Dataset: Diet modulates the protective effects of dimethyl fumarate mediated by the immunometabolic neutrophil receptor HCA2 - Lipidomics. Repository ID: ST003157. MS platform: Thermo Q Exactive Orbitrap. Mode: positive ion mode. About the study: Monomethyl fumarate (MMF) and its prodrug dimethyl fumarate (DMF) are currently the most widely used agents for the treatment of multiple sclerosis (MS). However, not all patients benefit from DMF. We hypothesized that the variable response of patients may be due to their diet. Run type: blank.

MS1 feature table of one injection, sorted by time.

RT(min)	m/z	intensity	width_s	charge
33.88	551.547	2.5e4	127	-
33.88	582.496	2.4e4	163	-
33.88	743.866	2.4e4	25	-
33.88	1062.803	2.2e4	16	-
33.90	1332.752	2.3e4	57	-
33.90	1184.761	2.2e4	37	-
33.92	761.095	2.2e4	20	-
33.92	1043.801	2.1e4	11	-
33.94	859.817	2.3e4	25	-
33.94	881.833	2.2e4	16	-
33.94	1052.768	2.2e4	25	-
33.96	1396.750	2.7e4	14	-
33.96	600.468	2.5e4	74	-
33.96	1034.768	2.2e4	43	-
33.99	1106.738	2.8e4	6	-
33.99	760.221	2.5e4	40	-
33.99	975.818	2.2e4	37	-
33.99	824.768	2.1e4	25	-
34.01	540.948	2.9e4	751	-
34.01	1020.799	2.6e4	22	-
34.01	1321.720	2.1e4	14	-
34.03	746.766	3.0e4	468	-
34.03	1087.823	2.8e4	90	-
34.03	545.869	2.7e4	101	-
34.03	1033.045	2.3e4	146	-
34.03	734.757	2.3e4	15	-
34.03	1318.740	2.3e4	17	-
34.03	581.885	2.2e4	15	-
34.05	650.596	5.4e4	673	-
34.05	708.511	2.6e4	107	-
34.05	1142.804	2.3e4	43	-
34.07	733.687	5.0e4	639	-
34.07	970.765	2.3e4	20	-
34.07	829.855	2.1e4	16	-
34.09	566.502	4.8e4	682	-
34.09	1127.780	2.9e4	37	-
34.09	409.367	2.7e4	139	-
34.12	706.659	3.8e4	469	-
34.12	604.554	2.6e4	32	-
34.12	1321.985	2.2e4	15	-
